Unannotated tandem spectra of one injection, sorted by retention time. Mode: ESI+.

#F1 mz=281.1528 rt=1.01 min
91.0543 (26)
113.9658 (13)
119.0513 (35)
136.0760 (100)
139.0858 (14)
147.0743 (14)
169.0160 (14)
180.0807 (16)
182.9183 (13)
200.0746 (14)
200.9272 (18)
213.9199 (13)
220.0379 (14)
223.1531 (16)
226.9133 (14)
245.9011 (15)
248.9302 (17)
253.0479 (14)
259.8939 (13)
261.9127 (15)
268.8964 (15)
269.9417 (15)

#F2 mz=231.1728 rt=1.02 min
98.9746 (50)
111.0505 (60)
113.9658 (45)
126.0602 (50)
130.0667 (47)
133.9793 (59)
134.9498 (61)
156.9743 (45)
157.9233 (47)
160.9817 (50)
165.9382 (66)
170.0136 (45)
172.0306 (57)
178.0337 (49)
182.9479 (58)
183.9210 (71)
187.0707 (56)
188.9645 (55)
194.9137 (100)
199.0681 (49)
200.9524 (47)
212.9201 (54)

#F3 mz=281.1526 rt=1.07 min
102.0524 (24)
109.9898 (24)
113.0709 (26)
118.0686 (24)
119.0489 (46)
119.0763 (24)
129.1007 (33)
131.0514 (35)
136.0773 (100)
170.0473 (29)
170.0733 (24)
175.0885 (38)
182.0569 (26)
185.9237 (28)
198.9249 (31)
200.9623 (24)
206.8864 (25)
220.8387 (25)
232.9670 (24)
245.9017 (25)
263.9044 (31)
265.9056 (27)

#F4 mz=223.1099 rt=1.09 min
96.9371 (26)
107.0603 (32)
116.9344 (54)
118.9200 (29)
120.0812 (100)
120.9929 (29)
121.9822 (28)
122.9490 (29)
127.1014 (31)
129.1039 (26)
131.0514 (29)
134.9426 (84)
138.9192 (30)
146.9681 (34)
152.9559 (90)
162.9344 (28)
166.0921 (30)
174.9509 (31)
177.9859 (30)
184.9706 (35)
208.9368 (27)
218.9382 (33)

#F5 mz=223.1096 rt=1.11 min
103.0564 (25)
116.9284 (37)
120.0810 (100)
121.0881 (29)
126.9937 (14)
134.9439 (50)
134.9809 (16)
135.0040 (14)
137.0466 (15)
138.0527 (15)
140.0592 (14)
152.9533 (28)
155.9636 (20)
157.9258 (17)
170.9684 (17)
174.9845 (14)
175.9684 (16)
184.9833 (15)
185.9264 (16)
188.9782 (14)
192.9569 (17)
195.9551 (19)

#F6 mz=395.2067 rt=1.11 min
129.1030 (44)
166.0921 (44)
201.1288 (38)
215.1413 (41)
230.1395 (47)
261.0277 (31)
293.1966 (28)
293.7796 (27)
298.1347 (30)
302.9581 (32)
309.1805 (37)
310.1899 (42)
311.1586 (100)
320.1269 (32)
330.2545 (27)
341.1830 (38)
357.2049 (68)
358.2071 (36)
361.8485 (28)
371.2061 (27)
375.2170 (53)
390.1932 (30)

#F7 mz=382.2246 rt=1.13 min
112.0405 (49)
129.1016 (71)
130.0491 (82)
130.0849 (100)
141.1069 (38)
147.1151 (47)
187.0815 (40)
204.1336 (52)
255.1354 (39)
273.1820 (42)
274.8754 (46)
290.9043 (44)
296.9572 (42)
298.0007 (43)
299.1114 (38)
300.9005 (38)
301.1226 (50)
314.2127 (40)
331.2193 (62)
354.8599 (48)
365.1914 (38)
374.8500 (39)

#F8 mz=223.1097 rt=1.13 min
101.9519 (13)
103.0561 (10)
105.0701 (8)
107.0496 (7)
110.0691 (14)
116.9336 (32)
117.9324 (15)
118.9243 (7)
120.0815 (100)
121.0857 (9)
125.9887 (7)
130.9648 (9)
134.9413 (17)
140.9613 (13)
154.9462 (8)
170.9630 (12)
175.9341 (7)
176.9996 (9)
190.0988 (9)
200.9510 (7)
208.9339 (9)
212.9255 (8)

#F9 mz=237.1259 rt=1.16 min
95.0845 (22)
103.0561 (20)
108.0551 (24)
117.9561 (21)
120.0804 (100)
129.1016 (21)
131.0526 (19)
132.0009 (21)
148.0776 (20)
157.9308 (26)
169.0988 (21)
170.9673 (20)
181.0738 (21)
186.9373 (21)
195.0868 (22)
195.9182 (23)
198.9310 (30)
200.9338 (23)
210.9276 (30)
218.9417 (24)
219.0530 (20)
220.9393 (20)

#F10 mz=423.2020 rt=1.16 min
102.0576 (63)
129.1006 (65)
130.0486 (60)
130.0849 (61)
135.0642 (65)
162.0567 (79)
171.0610 (66)
180.0736 (68)
192.0690 (58)
210.1117 (100)
225.0285 (60)
292.9172 (77)
296.2168 (64)
296.8543 (72)
299.9105 (67)
300.1690 (66)
302.0858 (64)
318.0934 (68)
331.2100 (75)
331.2354 (66)
337.9006 (69)
361.1354 (60)

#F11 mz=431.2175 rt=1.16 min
110.0719 (68)
129.1016 (74)
136.0745 (65)
148.0437 (50)
152.0822 (100)
182.0824 (56)
187.0761 (52)
218.0897 (60)
249.0903 (50)
269.1609 (49)
275.9422 (50)
282.1256 (49)
291.3287 (49)
294.9133 (50)
299.0013 (56)
313.2104 (55)
328.8996 (48)
331.2209 (68)
345.1313 (50)
345.9822 (53)
357.8730 (56)
371.8544 (59)

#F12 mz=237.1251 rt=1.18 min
97.9922 (23)
103.0546 (55)
120.0833 (100)
121.0812 (26)
121.1046 (22)
121.9910 (22)
124.0106 (37)
127.0072 (24)
128.0680 (23)
130.0650 (23)
132.9068 (24)
136.0420 (23)
136.0582 (23)
159.9707 (24)
178.1001 (29)
182.9183 (23)
183.9169 (23)
185.0239 (23)
188.0628 (26)
200.9282 (46)
218.9437 (34)
225.0853 (25)

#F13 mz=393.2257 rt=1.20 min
96.0461 (28)
114.0954 (29)
116.0724 (28)
138.0517 (28)
147.1153 (42)
150.0238 (60)
164.0822 (28)
164.1072 (66)
211.1143 (39)
212.1328 (54)
222.0411 (32)
224.1010 (40)
230.1375 (100)
256.9665 (28)
290.8975 (38)
301.1318 (30)
309.1779 (32)
310.1743 (29)
339.1956 (34)
344.8688 (31)
346.0155 (32)
357.1994 (37)

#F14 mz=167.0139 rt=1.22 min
89.9546 (36)
103.0529 (56)
107.9620 (31)
111.0547 (33)
120.0812 (100)
120.9841 (34)
125.9708 (35)
126.9713 (39)
130.9671 (38)
133.9793 (24)
134.9403 (27)
135.9784 (47)
142.9841 (36)
144.0107 (28)
147.0091 (40)
152.9499 (35)
153.9569 (31)
154.9908 (28)
155.9884 (27)
156.9718 (36)
164.0771 (25)
164.9731 (34)

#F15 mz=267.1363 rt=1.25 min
90.0094 (38)
98.9757 (63)
103.0581 (38)
110.0745 (45)
116.9338 (34)
120.0805 (100)
122.0793 (40)
125.1101 (36)
128.0478 (32)
134.9448 (40)
147.1105 (32)
157.0192 (33)
185.1024 (33)
186.9439 (34)
202.0585 (42)
232.0293 (33)
236.9542 (66)
238.9005 (39)
241.9307 (33)
248.9417 (41)
249.9486 (39)
264.9070 (38)

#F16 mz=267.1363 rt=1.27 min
98.9738 (21)
104.9762 (23)
110.0336 (23)
118.0642 (22)
120.0806 (100)
130.0866 (21)
134.9425 (44)
137.0280 (21)
138.9802 (21)
147.1201 (30)
150.0726 (22)
152.9559 (29)
155.9214 (22)
162.9267 (21)
164.9322 (27)
166.0869 (26)
182.0150 (21)
183.9318 (22)
190.0632 (34)
197.1018 (22)
203.0329 (25)
232.9427 (21)

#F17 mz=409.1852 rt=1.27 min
95.0670 (40)
97.0331 (40)
126.0549 (39)
132.1066 (37)
144.0683 (64)
164.1102 (43)
168.0626 (42)
169.0289 (39)
183.1109 (55)
229.1179 (66)
255.7429 (38)
265.1157 (55)
269.1183 (43)
307.1314 (39)
310.1570 (41)
326.3240 (42)
332.8678 (61)
334.8630 (100)
337.8897 (40)
341.2393 (50)
368.8913 (49)
370.8934 (61)

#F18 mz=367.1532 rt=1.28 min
98.0296 (39)
110.0738 (100)
129.1062 (62)
144.0835 (80)
146.0610 (71)
148.0752 (43)
171.0896 (41)
173.0973 (66)
176.0846 (39)
179.0575 (39)
188.0705 (84)
211.0941 (46)
218.0703 (54)
229.1008 (49)
258.1148 (54)
268.0583 (42)
269.9189 (40)
287.8640 (50)
294.1379 (41)
306.8622 (53)
329.8929 (45)
341.2379 (63)

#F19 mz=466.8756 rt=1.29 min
109.1024 (23)
251.0857 (22)
285.1825 (22)
290.8907 (21)
291.2846 (21)
299.9036 (33)
303.1244 (21)
315.0163 (21)
320.8359 (24)
325.1638 (22)
326.1048 (21)
334.8626 (63)
335.9426 (27)
350.8685 (35)
352.8778 (51)
362.9699 (22)
368.8249 (21)
368.8922 (48)
370.8872 (100)
379.8527 (21)
407.3892 (23)
415.1058 (22)

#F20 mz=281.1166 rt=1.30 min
103.0593 (33)
108.0820 (31)
112.0785 (28)
116.0681 (29)
119.0495 (43)
120.0814 (100)
130.0677 (38)
130.0963 (30)
131.0264 (28)
136.0783 (32)
160.0790 (32)
165.9767 (29)
167.9194 (47)
175.0894 (42)
181.0524 (29)
188.0771 (31)
214.9462 (30)
215.1354 (30)
233.8853 (34)
237.9202 (29)
248.9459 (35)
260.9146 (59)

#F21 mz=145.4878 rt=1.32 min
88.9551 (44)
91.0545 (23)
97.9585 (61)
104.0104 (21)
105.9511 (23)
106.0069 (34)
107.9620 (21)
115.9714 (24)
116.9294 (27)
118.0638 (51)
120.9401 (18)
124.0163 (21)
124.9760 (65)
126.9735 (18)
133.9799 (48)
134.9424 (42)
135.9376 (19)
141.9546 (20)
142.0684 (17)
142.9841 (100)
143.0736 (34)
143.9820 (26)

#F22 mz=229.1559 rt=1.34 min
96.0125 (60)
101.1096 (66)
105.0721 (57)
106.1192 (62)
116.0722 (100)
122.9504 (67)
134.9443 (94)
136.1000 (56)
138.9661 (55)
139.0905 (75)
140.9628 (67)
151.9313 (54)
152.1448 (54)
158.9704 (57)
173.9310 (54)
184.0047 (59)
185.0103 (67)
188.0382 (58)
191.9390 (61)
194.9701 (63)
200.9494 (62)
212.9182 (64)

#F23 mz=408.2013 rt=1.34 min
147.0492 (26)
166.0837 (46)
168.0755 (29)
183.1176 (34)
188.0717 (49)
193.0629 (26)
212.0904 (60)
225.1290 (31)
229.1182 (100)
247.1092 (26)
251.9158 (25)
256.7401 (30)
261.0582 (40)
270.0431 (29)
278.8940 (27)
294.9098 (32)
301.0938 (30)
312.9110 (44)
318.8663 (33)
321.8955 (27)
332.1161 (26)
359.2576 (27)

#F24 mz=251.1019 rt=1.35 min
100.9796 (39)
116.9338 (61)
125.0745 (39)
128.0095 (47)
139.0060 (41)
144.0322 (41)
145.0083 (38)
154.9660 (46)
161.0423 (41)
164.9761 (41)
173.0188 (39)
187.9291 (41)
190.8982 (44)
192.0300 (44)
198.9261 (77)
200.9494 (77)
201.0131 (40)
201.9567 (48)
216.9278 (71)
221.9344 (56)
230.9291 (58)
234.9524 (100)

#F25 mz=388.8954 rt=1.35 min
146.0623 (42)
149.0252 (100)
203.1406 (92)
214.1732 (52)
275.9455 (43)
276.8875 (43)
294.9102 (54)
299.0735 (47)
299.8980 (47)
315.0446 (43)
321.8991 (43)
322.1098 (43)
330.9367 (54)
331.3948 (44)
341.3777 (52)
342.9054 (72)
350.8809 (44)
368.8763 (42)
370.8904 (77)
372.8872 (49)
380.6715 (42)
387.3039 (48)

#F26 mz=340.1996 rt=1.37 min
110.0712 (58)
129.1038 (75)
165.0421 (58)
171.0792 (52)
195.1230 (57)
201.0244 (57)
201.0696 (53)
231.1819 (56)
241.7667 (68)
241.9462 (52)
260.9205 (58)
268.1365 (54)
280.8801 (56)
283.8062 (65)
299.9001 (53)
302.9034 (66)
304.8628 (56)
308.9019 (64)
315.2283 (57)
320.9001 (100)
329.8929 (59)
331.2222 (54)

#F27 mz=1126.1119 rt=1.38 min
134.9971 (11)
146.0599 (15)
147.0646 (12)
188.0740 (51)
200.0859 (10)
203.0525 (70)
204.0550 (10)
205.0978 (100)
205.1261 (12)
206.1020 (35)
249.0621 (11)
425.0257 (13)
529.2375 (9)
681.8121 (9)
701.4863 (13)
805.3247 (10)
894.4642 (10)
908.5424 (18)
912.8185 (14)
922.0246 (22)
924.0065 (9)
945.0110 (10)

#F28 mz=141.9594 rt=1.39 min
97.9902 (35)
115.0562 (100)
115.9695 (46)
116.9328 (44)
117.0651 (58)
127.0588 (29)
130.0645 (11)
133.9747 (12)
134.9428 (32)
138.9568 (43)
140.0472 (46)

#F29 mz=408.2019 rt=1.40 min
132.1038 (72)
146.0642 (86)
156.0730 (38)
157.0841 (36)
166.0884 (100)
183.1112 (78)
187.1125 (40)
188.0695 (96)
190.0824 (40)
205.0945 (61)
212.0951 (91)
229.1188 (55)
240.0955 (36)
243.8600 (37)
266.1880 (45)
302.8715 (40)
305.0609 (37)
314.0774 (36)
333.8521 (41)
343.8864 (37)
357.9446 (40)
364.3362 (40)

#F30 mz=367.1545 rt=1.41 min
129.0687 (40)
130.0676 (58)
144.0816 (73)
146.0611 (100)
147.0646 (42)
154.0532 (36)
156.0836 (53)
168.0825 (42)
170.0593 (71)
170.0920 (40)
172.0606 (41)
183.0927 (61)
188.0737 (99)
189.0782 (34)
213.9432 (34)
215.8980 (33)
225.0763 (34)
229.0999 (48)
244.0932 (34)
258.1148 (73)
296.0984 (36)
303.1340 (41)

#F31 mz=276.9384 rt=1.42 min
116.9328 (65)
125.0745 (32)
129.1016 (28)
131.0901 (30)
134.9423 (100)
136.0745 (36)
148.0825 (30)
152.9520 (51)
153.0175 (28)
165.0089 (31)
180.9470 (39)
182.9373 (33)
188.9723 (29)
204.0237 (36)
211.9219 (31)
212.9219 (61)
216.9462 (45)
221.9877 (31)
222.9287 (50)
237.0982 (28)
248.9490 (29)
255.1004 (28)

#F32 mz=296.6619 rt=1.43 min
109.0338 (37)
120.0840 (62)
129.1014 (62)
147.1139 (57)
155.1197 (40)
166.0889 (100)
173.1301 (51)
186.9248 (52)
200.9454 (36)
201.9495 (35)
216.0706 (33)
219.9435 (36)
230.9302 (59)
237.9908 (38)
248.0800 (38)
258.0747 (35)
260.9133 (50)
262.0996 (35)
263.1736 (33)
269.9329 (35)
271.9225 (38)
278.9083 (35)

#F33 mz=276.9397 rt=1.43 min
103.0541 (20)
104.0647 (18)
110.0712 (35)
113.9891 (19)
114.0252 (22)
121.0783 (19)
130.0690 (31)
134.9449 (100)
136.0763 (44)
147.9614 (19)
170.0655 (18)
185.9129 (18)
194.9126 (28)
198.9620 (22)
205.9471 (19)
207.0510 (22)
212.9231 (38)
218.9087 (19)
230.9297 (34)
242.9068 (19)
252.9435 (20)
272.8893 (19)

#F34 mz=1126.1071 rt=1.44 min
144.0833 (16)
145.8676 (6)
146.0623 (13)
188.0720 (88)
189.0777 (8)
203.0538 (57)
204.0550 (9)
205.1010 (100)
206.1024 (10)
207.7676 (7)
208.0545 (10)
464.4087 (13)
844.2857 (10)
853.2496 (7)
878.8904 (12)
889.5842 (6)
897.2162 (6)
921.9206 (6)
922.0278 (21)
923.0267 (6)
943.9993 (34)
944.9895 (6)

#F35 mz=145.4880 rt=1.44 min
88.9524 (42)
92.0506 (17)
106.9636 (45)
107.9620 (27)
109.1024 (15)
110.9750 (20)
115.0540 (21)
115.9658 (24)
116.9305 (24)
116.9725 (21)
117.0626 (17)
117.9669 (17)
118.0653 (76)
121.9690 (20)
124.0189 (17)
124.9720 (27)
128.0569 (18)
133.9813 (100)
134.9448 (17)
138.9385 (15)
142.9866 (21)
143.0767 (38)

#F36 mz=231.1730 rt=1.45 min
94.0664 (46)
109.0858 (60)
115.0562 (58)
122.0833 (42)
128.9502 (46)
136.0095 (48)
146.9174 (51)
150.9141 (43)
152.9535 (48)
158.9341 (100)
168.0058 (47)
170.0499 (50)
174.1331 (44)
178.9271 (48)
178.9803 (55)
191.9425 (53)
192.9633 (59)
200.9468 (100)
204.9458 (49)
210.9496 (54)
211.9857 (42)
221.9225 (50)

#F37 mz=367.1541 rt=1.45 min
115.0882 (52)
118.0656 (53)
124.0416 (28)
129.1031 (48)
130.0662 (34)
132.0804 (52)
144.0790 (46)
146.0621 (100)
153.0741 (27)
154.9462 (28)
156.0806 (51)
168.0824 (49)
172.0763 (39)
188.0699 (90)
195.0919 (28)
229.1011 (61)
230.0832 (30)
242.0979 (28)
270.9341 (27)
276.1310 (32)
303.1001 (35)
323.8767 (37)

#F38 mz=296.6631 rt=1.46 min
110.0691 (22)
120.0812 (98)
134.0530 (25)
140.1511 (25)
147.1189 (24)
150.0190 (28)
158.0634 (22)
159.0608 (25)
166.0876 (100)
167.0893 (36)
172.9193 (30)
180.9533 (22)
192.8942 (23)
196.2142 (30)
214.9165 (39)
231.1175 (38)
239.9290 (24)
243.1302 (23)
257.9852 (33)
262.9218 (23)
268.8777 (23)
278.1571 (30)

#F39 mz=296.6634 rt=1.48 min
110.0703 (22)
115.0540 (33)
120.0823 (100)
121.0839 (33)
122.0284 (24)
129.1042 (31)
130.0882 (41)
135.1165 (22)
163.1530 (24)
165.0560 (24)
166.0861 (55)
177.1002 (25)
189.1205 (22)
195.0396 (22)
220.9807 (26)
224.8882 (24)
231.1125 (28)
245.9967 (23)
250.0052 (27)
251.7642 (22)
269.9276 (55)
278.9045 (29)

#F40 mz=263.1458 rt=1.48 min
97.9587 (54)
98.9856 (60)
102.0604 (77)
104.0525 (59)
124.9743 (60)
130.0486 (53)
134.9462 (85)
146.0588 (58)
159.0181 (52)
163.1657 (59)
178.9324 (65)
185.9020 (59)
186.9400 (52)
197.8855 (55)
198.9384 (62)
199.9592 (59)
200.9248 (77)
210.9496 (67)
234.9509 (75)
235.9535 (57)
236.9494 (100)
238.9158 (53)

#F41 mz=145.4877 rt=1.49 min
88.9504 (27)
97.9567 (80)
97.9934 (24)
98.9540 (28)
104.0058 (24)
104.9926 (30)
106.0043 (44)
106.9630 (76)
110.9750 (43)
115.0529 (27)
115.9685 (23)
116.0595 (24)
122.0328 (24)
124.9736 (49)
132.0581 (26)
133.9585 (23)
133.9813 (100)
134.9433 (36)
135.9770 (28)
142.0613 (31)
142.9881 (72)
143.0686 (23)

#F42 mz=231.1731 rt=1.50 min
106.9656 (43)
110.0763 (40)
111.0275 (39)
138.9614 (37)
143.9581 (37)
144.9412 (41)
145.9565 (40)
151.9754 (39)
152.1423 (41)
156.9501 (38)
158.9289 (65)
164.9271 (36)
169.0056 (36)
170.9699 (44)
173.9415 (39)
176.8990 (45)
182.9378 (40)
193.9128 (36)
196.9118 (38)
203.0726 (43)
212.9226 (100)
214.9516 (38)

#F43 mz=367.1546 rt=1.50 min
127.0902 (22)
129.1003 (43)
130.0687 (52)
146.0618 (71)
154.8273 (21)
156.0807 (35)
168.0832 (27)
183.0950 (59)
188.0728 (100)
189.0767 (33)
192.0438 (21)
197.1269 (23)
201.0357 (27)
201.9029 (21)
224.9390 (23)
244.8680 (21)
258.1116 (42)
298.9015 (28)
298.9875 (22)
303.1369 (43)
305.8597 (26)
317.8521 (22)

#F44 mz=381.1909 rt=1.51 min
120.0796 (50)
132.1033 (85)
138.0620 (87)
173.1275 (65)
183.9831 (58)
197.1325 (52)
244.0459 (54)
251.9190 (52)
256.9474 (52)
262.1189 (51)
274.8886 (100)
276.8951 (72)
283.3538 (52)
286.8722 (69)
290.9014 (54)
295.1991 (75)
300.1449 (54)
300.9073 (50)
302.8992 (51)
313.9716 (57)
321.8955 (51)
361.8994 (50)

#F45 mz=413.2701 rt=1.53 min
136.0768 (44)
154.0211 (44)
187.1060 (44)
222.0441 (49)
243.0713 (56)
257.8574 (49)
266.8996 (65)
274.8930 (72)
276.0057 (96)
298.1140 (64)
306.9025 (46)
319.8777 (51)
329.9110 (59)
332.8782 (54)
334.8588 (100)
345.0314 (46)
352.2890 (47)
360.8346 (46)
365.8497 (88)
366.8782 (50)
368.8942 (56)
370.8936 (47)

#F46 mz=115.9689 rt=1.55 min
97.9941 (75)
110.9768 (90)
115.9695 (100)

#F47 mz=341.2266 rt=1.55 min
102.0926 (28)
110.0719 (100)
129.1062 (28)
130.0690 (26)
153.1037 (26)
186.1029 (29)
189.2054 (27)
198.9109 (29)
205.1396 (26)
221.9284 (30)
240.0184 (29)
254.1033 (29)
267.1695 (26)
270.9192 (44)
277.9061 (26)
290.9077 (32)
299.9144 (37)
300.8967 (30)
302.9034 (43)
330.8769 (26)
331.2100 (27)
338.9111 (31)

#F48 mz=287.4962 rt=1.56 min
127.0947 (71)
149.0990 (55)
161.0777 (49)
173.0764 (51)
174.9640 (50)
182.9156 (51)
183.1122 (59)
187.1142 (53)
202.0415 (54)
203.9527 (56)
207.8996 (49)
213.0940 (51)
221.9314 (50)
230.9320 (100)
238.9220 (50)
242.9251 (49)
244.9195 (63)
244.9552 (58)
248.1740 (59)
260.2020 (57)
262.9376 (57)
268.9029 (55)

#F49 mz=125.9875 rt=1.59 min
115.9716 (96)
116.9321 (100)
117.9756 (52)

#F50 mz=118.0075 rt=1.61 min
97.9941 (53)
116.0017 (100)

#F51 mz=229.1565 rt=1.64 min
110.0717 (96)
116.0755 (96)
118.9330 (60)
134.9429 (100)
139.0952 (60)
140.9575 (99)
145.0802 (59)
153.1381 (58)
156.0829 (69)
175.0009 (66)
186.9373 (61)
186.9754 (79)
191.9430 (61)
192.9440 (61)
193.9571 (61)
194.9083 (77)
203.9328 (64)
204.9116 (66)
208.9281 (70)
211.9509 (57)
212.9181 (83)
213.9315 (73)

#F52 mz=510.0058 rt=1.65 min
204.0863 (67)
271.9597 (67)
318.1182 (95)
324.8875 (71)
338.3471 (69)
351.8670 (75)
359.8033 (69)
361.6706 (71)
381.1726 (61)
388.8958 (100)
389.8591 (63)
416.3232 (69)
419.1298 (92)
424.8411 (68)
429.9636 (70)
432.5011 (67)
440.1017 (74)
441.1529 (73)
456.2063 (62)
463.8641 (62)
473.1126 (68)
475.2144 (67)

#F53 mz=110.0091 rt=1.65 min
110.0566 (100)

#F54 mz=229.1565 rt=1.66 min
93.0424 (52)
110.0795 (52)
113.0752 (60)
116.0707 (100)
116.9317 (69)
118.9721 (54)
120.0185 (45)
136.9721 (47)
140.0390 (52)
146.9199 (48)
152.1202 (46)
155.9263 (75)
156.9192 (51)
158.9721 (52)
160.0664 (48)
164.9271 (48)
165.9305 (49)
166.9190 (53)
170.0188 (48)
180.9480 (50)
187.9455 (56)
200.9454 (87)

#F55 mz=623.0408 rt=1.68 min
201.1317 (45)
285.9459 (35)
292.1411 (44)
293.1557 (35)
373.0335 (49)
377.2660 (43)
381.8568 (52)
393.9684 (39)
395.9936 (37)
416.3516 (47)
420.8510 (48)
428.8518 (37)
450.0845 (44)
471.2919 (43)
478.4956 (45)
511.3117 (38)
522.2784 (50)
528.9583 (35)
540.0145 (100)
555.8159 (39)
561.9227 (37)
612.1957 (41)

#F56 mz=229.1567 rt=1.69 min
110.0694 (80)
110.0941 (46)
116.0709 (66)
124.9677 (45)
126.0580 (49)
134.9416 (80)
139.9886 (43)
140.9628 (83)
142.9689 (51)
146.9126 (62)
158.9669 (85)
160.9094 (47)
164.9271 (100)
174.9324 (55)
178.9350 (48)
180.0923 (54)
182.9391 (83)
183.0341 (41)
194.9183 (77)
194.9701 (40)
210.9496 (67)
220.0704 (42)

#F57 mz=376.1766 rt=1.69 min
122.0262 (36)
132.1066 (35)
133.0594 (54)
136.0699 (38)
141.0100 (36)
157.0666 (39)
172.1064 (37)
181.0647 (38)
182.0500 (37)
199.0776 (54)
200.0690 (38)
201.0103 (38)
208.1493 (38)
217.0815 (38)
231.8929 (36)
255.8702 (41)
292.8219 (37)
300.9112 (36)
310.0449 (37)
338.8812 (100)
348.8608 (36)
355.3962 (41)

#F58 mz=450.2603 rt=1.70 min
143.9629 (28)
164.0745 (28)
173.1549 (32)
209.1612 (31)
212.1103 (32)
225.1032 (28)
227.1401 (68)
262.8784 (31)
271.1783 (44)
284.1013 (31)
290.9280 (28)
298.1312 (29)
311.0971 (35)
311.8206 (30)
330.2178 (100)
359.2674 (31)
367.8777 (29)
381.8568 (29)
385.2555 (30)
404.8544 (34)
416.8675 (29)
436.1219 (30)

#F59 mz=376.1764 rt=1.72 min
132.1024 (75)
134.0645 (35)
173.1295 (34)
184.1127 (33)
185.1268 (32)
199.0731 (45)
200.0840 (55)
215.1559 (33)
217.0832 (100)
226.0088 (35)
233.9827 (33)
247.1295 (62)
263.0606 (33)
279.0785 (32)
293.3534 (35)
302.9130 (34)
309.8767 (34)
318.8649 (36)
329.8857 (33)
330.9022 (34)
356.8814 (35)
366.8858 (38)

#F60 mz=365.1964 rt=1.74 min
98.0217 (39)
98.0631 (38)
122.0614 (54)
132.0997 (37)
147.1099 (43)
168.0774 (38)
170.0811 (40)
175.1115 (39)
176.9413 (40)
188.0718 (100)
189.0767 (43)
200.1450 (37)
219.8490 (44)
230.0811 (39)
230.9302 (37)
269.9189 (37)
280.8835 (39)
283.3470 (44)
283.9034 (54)
295.1149 (41)
306.8639 (63)
323.8801 (39)

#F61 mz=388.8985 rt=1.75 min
111.0967 (27)
137.0699 (32)
143.0784 (27)
149.0203 (43)
152.0883 (30)
210.0862 (30)
212.1016 (41)
215.1296 (28)
256.9123 (47)
257.1484 (30)
271.8863 (34)
282.1323 (34)
288.8610 (28)
291.9507 (29)
292.9091 (28)
295.9429 (31)
309.3795 (32)
311.9131 (30)
312.9191 (100)
335.8660 (34)
356.0907 (40)
359.8712 (29)

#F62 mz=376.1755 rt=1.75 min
171.9602 (41)
180.0149 (32)
217.0816 (100)
245.0807 (41)
258.9035 (31)
263.8844 (32)
275.1130 (31)
278.8359 (33)
288.9084 (31)
294.9044 (80)
295.1902 (31)
300.9120 (33)
312.9106 (40)
315.1293 (31)
325.0813 (31)
337.8708 (53)
337.9226 (41)
339.8655 (41)
342.1245 (38)
364.0628 (31)
365.6784 (39)
371.1831 (31)

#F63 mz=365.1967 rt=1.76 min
110.0612 (57)
123.0616 (53)
125.0723 (100)
170.0836 (78)
187.0687 (56)
188.0934 (49)
194.1207 (52)
199.1484 (62)
208.1493 (48)
212.0697 (55)
238.9144 (52)
258.9419 (48)
264.8811 (51)
275.9554 (50)
281.1470 (57)
287.3544 (49)
288.8745 (52)
305.8610 (52)
323.8783 (82)
329.0151 (57)
339.3546 (53)
344.3701 (49)

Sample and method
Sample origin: Homo sapiens
Acquired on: maXis
Preparation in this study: Sputum extracted sequentially with ethyl acetate then methanol, dried and redissolved in methanol. Bruker maXis qTOF, water/acetonitrile gradient with 0.1% formic acid, 840 s run, positive ion data-dependent MS/MS.
Study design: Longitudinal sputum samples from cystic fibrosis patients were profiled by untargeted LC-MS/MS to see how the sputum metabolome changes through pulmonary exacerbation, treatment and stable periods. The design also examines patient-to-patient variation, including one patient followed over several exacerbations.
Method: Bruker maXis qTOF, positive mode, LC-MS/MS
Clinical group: cystic fibrosis
Material: sputum
Extract: ethyl acetate then methanol
Data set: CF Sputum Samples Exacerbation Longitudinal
